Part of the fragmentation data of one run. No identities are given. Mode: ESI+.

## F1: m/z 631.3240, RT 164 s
m/e;height %
305.177;100.0
479.241;87.2
329.139;84.5
327.157;46.1
325.143;35.7
215.108;34.4
221.138;32.9
149.065;30.0
307.149;30.0
345.167;28.9

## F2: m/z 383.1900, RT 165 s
m/e;height %
305.177;100.0
151.039;33.4
306.178;14.4
201.091;9.8
191.072;4.9
145.064;4.0
121.101;3.9
152.043;2.9
151.076;2.2

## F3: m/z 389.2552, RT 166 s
m/e;height %
389.255;100.0
330.207;23.5
232.170;22.3
286.218;15.9
284.200;14.4
176.109;11.8
329.224;11.0
244.172;10.5
70.065;7.3
372.227;7.0

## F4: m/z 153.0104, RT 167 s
m/e;height %
97.008;100.0
78.997;38.1
141.018;34.0
104.996;24.5
101.013;23.6
118.015;17.9
123.005;12.6
110.024;10.8
74.931;10.7
138.963;8.7

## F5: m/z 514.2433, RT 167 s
m/e;height %
482.220;100.0
464.207;36.7
249.115;30.3
162.090;28.2
161.094;21.6
483.220;21.1
465.216;19.9
250.117;18.7
160.079;18.3
450.188;17.8

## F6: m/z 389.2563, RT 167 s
m/e;height %
389.258;100.0
330.207;29.2
232.167;15.9
284.200;15.3
250.966;13.3
329.224;11.5
173.001;9.4
201.100;9.4
286.219;8.8
190.958;8.3

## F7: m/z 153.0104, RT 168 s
m/e;height %
97.008;100.0
141.016;40.6
118.017;37.7
123.009;20.7
101.013;20.5
140.979;19.7
104.994;13.5
141.987;13.5
110.019;12.3
78.995;11.4

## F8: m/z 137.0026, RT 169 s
m/e;height %
95.009;100.0
86.993;80.4
95.999;73.4
104.013;41.3
86.002;26.4
77.990;16.3
116.002;8.7
94.988;8.2
97.001;6.4
125.014;6.1

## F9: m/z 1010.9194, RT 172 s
m/e;height %
515.204;100.0
515.706;62.7
359.135;45.8
405.125;20.9
516.210;18.3
699.249;12.0
343.122;8.5
361.133;8.4
187.112;8.1
121.064;7.5

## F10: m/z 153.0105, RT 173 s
m/e;height %
97.008;100.0
140.981;49.2
78.997;44.1
110.019;40.3
101.015;32.7
132.013;24.6
141.019;21.1
109.010;19.1
141.989;18.2
90.976;16.1

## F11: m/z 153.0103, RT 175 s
m/e;height %
97.007;100.0
78.999;45.4
140.980;40.7
104.995;23.2
79.021;20.9
110.018;18.9
132.012;17.7
118.017;17.0
141.013;16.7
123.006;16.1

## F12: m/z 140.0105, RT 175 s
m/e;height %
124.966;100.0
99.003;94.9
97.007;63.3
117.016;29.5
121.005;28.6
104.000;24.1
79.021;22.9
109.977;22.6
106.954;22.4
127.974;20.9

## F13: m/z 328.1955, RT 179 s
m/e;height %
250.182;100.0
232.172;30.4
110.059;19.6
124.075;19.5
109.103;17.9
233.153;12.9
233.174;12.5
176.112;9.1
81.074;9.1
122.056;8.9

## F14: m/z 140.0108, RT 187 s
m/e;height %
99.004;100.0
97.006;71.2
110.008;44.5
78.994;38.7
125.961;24.4
102.994;22.3
77.985;20.8
124.964;19.4
87.991;15.7
76.962;14.2

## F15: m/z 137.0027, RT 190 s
m/e;height %
95.008;100.0
95.998;82.0
104.014;56.8
86.992;52.1
77.986;31.3
86.004;22.7
97.004;16.7
116.009;14.1
74.012;7.7
87.993;7.6

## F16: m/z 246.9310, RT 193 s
m/e;height %
159.006;100.0
186.929;97.0
171.905;64.8
187.002;57.6
153.894;47.0
168.918;36.5
143.013;35.0
168.990;30.9
143.984;29.2
90.903;26.2

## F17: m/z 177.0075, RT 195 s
m/e;height %
95.009;100.0
104.014;45.1
96.007;42.6
116.006;35.2
86.003;23.0
86.999;20.5
118.000;18.4
117.004;16.5
125.011;15.0
105.013;12.9

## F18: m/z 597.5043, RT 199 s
m/e;height %
528.497;100.0
519.497;28.9
537.505;15.2
530.489;13.0
395.485;12.7
565.959;10.5
136.976;9.7
498.494;7.3
566.964;7.1
529.010;6.8

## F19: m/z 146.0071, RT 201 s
m/e;height %
95.009;100.0
104.013;63.9
134.921;43.7
108.959;27.5
90.945;20.0
126.970;17.7
114.916;15.1
96.002;14.6
136.935;14.6
116.006;14.2

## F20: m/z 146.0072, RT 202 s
m/e;height %
95.009;100.0
104.015;56.4
86.994;29.8
134.920;25.7
97.003;21.2
96.001;15.4
76.999;12.9
89.970;12.9
77.989;12.9
90.948;12.0

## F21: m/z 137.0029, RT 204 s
m/e;height %
95.009;100.0
86.993;90.2
95.999;89.9
86.004;48.2
104.014;46.2
77.989;25.7
116.004;22.9
87.996;13.8
77.969;10.1
120.964;10.0

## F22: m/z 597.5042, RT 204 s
m/e;height %
528.497;100.0
519.489;36.6
451.492;18.9
529.000;17.7
537.498;16.0
433.955;12.2
170.956;10.7
479.181;10.5
154.983;9.6
507.498;9.2

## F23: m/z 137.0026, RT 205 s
m/e;height %
95.009;100.0
95.999;74.8
86.992;66.4
104.013;29.2
86.003;26.3
77.988;25.3
116.005;14.8
87.998;7.6
97.006;6.2
94.988;5.2

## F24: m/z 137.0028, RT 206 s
m/e;height %
86.992;100.0
95.999;96.4
95.009;95.9
104.015;73.0
86.004;38.5
77.987;20.6
125.011;14.0
97.006;11.0
87.995;8.1
120.963;6.6

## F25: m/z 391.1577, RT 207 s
m/e;height %
199.112;100.0
79.021;77.9
217.124;73.5
184.089;30.0
218.130;13.7
245.116;12.9
200.119;10.3
185.094;7.6
173.096;6.2
156.097;6.1

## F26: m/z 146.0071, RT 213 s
m/e;height %
95.010;100.0
86.003;32.5
104.013;27.6
86.993;25.0
90.947;17.7
72.937;17.6
146.007;13.6
90.992;12.0
95.993;11.4
102.947;10.8

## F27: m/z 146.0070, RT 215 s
m/e;height %
95.010;100.0
96.001;78.6
134.922;39.2
90.947;29.4
117.976;22.1
71.929;14.9
88.973;14.9
72.935;14.5
104.016;14.0
86.007;14.0

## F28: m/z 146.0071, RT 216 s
m/e;height %
104.014;100.0
86.993;70.5
95.006;65.7
134.922;50.4
97.000;48.4
107.981;34.8
108.011;27.8
95.998;23.4
116.007;18.2
100.952;18.0

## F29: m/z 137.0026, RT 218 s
m/e;height %
95.009;100.0
86.994;86.4
95.998;86.0
104.013;31.1
86.005;29.0
77.989;26.2
97.002;25.1
116.004;14.3
78.994;8.2
102.952;7.6

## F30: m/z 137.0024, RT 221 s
m/e;height %
95.009;100.0
95.998;70.1
86.993;57.9
104.014;36.5
86.004;32.3
116.009;14.3
77.988;12.5
87.996;6.4
107.001;5.7
96.998;5.1

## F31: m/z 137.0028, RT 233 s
m/e;height %
95.998;100.0
95.009;90.3
104.013;60.0
86.991;46.7
116.004;29.1
86.002;27.1
77.988;10.9
97.002;9.9
118.946;8.0
99.004;7.9

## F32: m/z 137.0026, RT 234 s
m/e;height %
95.997;100.0
95.009;96.2
86.993;70.8
104.014;45.6
86.003;42.5
77.989;17.2
116.007;14.7
95.967;12.0
86.019;11.5
109.987;8.2

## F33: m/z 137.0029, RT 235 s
m/e;height %
95.009;100.0
95.999;57.9
104.014;35.1
86.993;32.0
86.004;23.4
90.000;11.9
96.998;10.2
77.988;10.2
116.008;9.7
79.022;9.2

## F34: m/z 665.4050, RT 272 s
m/e;height %
297.185;100.0
315.198;78.7
251.180;67.4
197.133;49.3
157.101;36.9
269.192;33.5
253.197;25.5
171.117;25.2
159.118;24.9
119.087;24.4

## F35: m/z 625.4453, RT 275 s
m/e;height %
625.451;100.0
95.085;30.4
107.086;27.6
277.223;24.3
211.150;22.5
313.221;22.1
185.131;21.6
93.072;21.4
295.209;20.5
83.085;18.8

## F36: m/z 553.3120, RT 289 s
m/e;height %
363.173;100.0
419.235;72.4
251.047;70.3
307.111;57.6
475.299;27.4
308.114;11.1
225.045;9.5
252.050;9.5
355.066;7.4
420.235;7.3

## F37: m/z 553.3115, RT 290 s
m/e;height %
363.173;100.0
251.048;97.6
419.238;76.6
307.109;70.0
475.298;37.1
364.177;15.4
79.020;14.9
476.306;13.6
252.052;13.1
420.243;11.4

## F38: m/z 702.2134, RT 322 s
m/e;height %
299.062;100.0
225.044;90.3
355.072;88.2
285.011;71.3
359.031;58.5
371.103;57.3
223.065;48.7
429.091;42.6
91.057;41.3
167.056;38.6

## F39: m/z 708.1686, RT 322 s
m/e;height %
708.173;100.0
184.887;3.3
300.070;2.5
133.980;2.0
302.059;1.9
285.012;1.9
227.042;1.7
289.013;1.6
203.031;1.6
374.117;1.5

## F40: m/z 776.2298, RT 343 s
m/e;height %
299.062;100.0
355.070;85.4
225.043;76.9
285.011;76.5
371.100;61.1
359.030;36.6
167.056;34.6
429.089;34.0
223.063;32.9
73.046;25.7

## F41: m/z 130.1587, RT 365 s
m/e;height %
130.157;100.0
78.673;9.0
116.969;4.5

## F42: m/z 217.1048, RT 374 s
m/e;height %
217.104;100.0
134.931;14.5
153.952;12.1
112.914;10.3
90.975;9.7
162.944;8.3
170.947;8.1
116.047;7.1
151.917;6.5
172.100;5.2

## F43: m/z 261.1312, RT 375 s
m/e;height %
261.132;100.0
170.993;23.8
154.950;13.4
156.963;12.7
107.952;9.0
79.020;9.0
228.898;8.5
152.987;7.0
192.961;6.4
189.003;5.9

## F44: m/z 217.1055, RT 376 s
m/e;height %
217.106;100.0
80.946;10.2
96.898;7.0
117.055;6.9
94.899;3.1

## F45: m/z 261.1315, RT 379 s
m/e;height %
261.132;100.0
170.996;22.6
194.015;16.3
154.949;12.0
172.958;11.5
156.964;7.8
116.972;7.7
152.950;6.9
192.960;6.6
184.933;5.9

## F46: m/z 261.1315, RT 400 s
m/e;height %
261.131;100.0
170.996;36.3
154.947;32.5
122.925;16.5
228.895;14.4
105.068;13.7
155.952;13.1
142.947;12.2
96.090;12.0
152.943;11.9

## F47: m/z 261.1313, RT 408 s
m/e;height %
261.132;100.0
170.998;28.3
154.943;23.0
194.014;12.2
172.959;10.3
118.012;9.5
180.990;9.5
202.949;8.4
79.023;7.8
147.083;7.5

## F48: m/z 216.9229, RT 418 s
m/e;height %
80.947;100.0
215.128;49.2
148.976;15.9

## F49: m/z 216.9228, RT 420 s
m/e;height %
80.947;100.0
104.913;55.8
116.955;29.4

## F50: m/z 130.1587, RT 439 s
m/e;height %
130.159;100.0
116.971;10.2

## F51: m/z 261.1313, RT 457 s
m/e;height %
261.130;100.0
156.962;11.1
146.073;10.6
111.103;8.0
212.022;7.9
77.040;7.3
123.051;6.1
232.142;5.4
170.997;5.0
132.920;4.7

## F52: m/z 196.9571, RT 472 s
m/e;height %
134.957;100.0
79.021;65.0
152.968;51.2
143.948;34.0
150.953;32.6
125.012;29.1
85.946;28.0
155.948;27.6
141.920;27.5
119.960;27.1

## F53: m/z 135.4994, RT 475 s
m/e;height %
86.993;100.0
90.948;83.8
95.998;82.8
95.009;75.3
104.012;73.6
108.958;35.9
77.987;32.6
72.936;32.3
85.942;17.0
86.003;16.5

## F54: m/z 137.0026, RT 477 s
m/e;height %
95.009;100.0
86.993;72.9
95.998;72.8
104.014;51.8
77.988;30.3
86.003;28.1
116.005;20.4
125.010;9.2
97.007;6.5
87.995;6.0

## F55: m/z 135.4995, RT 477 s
m/e;height %
95.998;100.0
104.014;99.3
95.008;85.8
90.946;75.8
77.988;57.6
86.002;54.4
86.993;52.7
72.936;30.7
108.959;23.5
100.940;20.7

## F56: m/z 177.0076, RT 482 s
m/e;height %
95.008;100.0
104.014;49.7
96.005;31.5
86.004;28.1
86.996;22.6
116.005;18.8
117.004;15.4
105.012;14.1
97.006;13.8
125.011;9.9

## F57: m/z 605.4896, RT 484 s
m/e;height %
170.957;100.0
545.490;75.5
152.948;45.8
155.935;23.7
188.968;20.1
575.494;19.9
545.986;16.6
546.488;12.4
137.923;11.7
565.962;9.7

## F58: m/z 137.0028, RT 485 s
m/e;height %
95.008;100.0
95.998;59.5
86.993;57.6
104.014;43.3
77.986;15.6
86.004;15.2
116.006;9.6
125.012;7.2
108.010;6.5
78.993;5.1

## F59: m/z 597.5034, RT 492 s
m/e;height %
528.497;100.0
519.492;29.1
529.001;22.3
537.511;9.5
545.964;8.9
507.504;8.7
154.988;8.0
282.768;7.5
528.450;7.1
172.997;6.7

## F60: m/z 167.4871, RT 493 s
m/e;height %
134.957;100.0
152.967;68.7
100.001;57.6
134.919;45.5
101.997;45.4
108.016;38.7
111.001;34.9
150.951;34.7
123.992;31.5
90.949;26.2

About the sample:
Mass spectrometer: Maxis II HD Bruker q-TOF
Run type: standard
Project: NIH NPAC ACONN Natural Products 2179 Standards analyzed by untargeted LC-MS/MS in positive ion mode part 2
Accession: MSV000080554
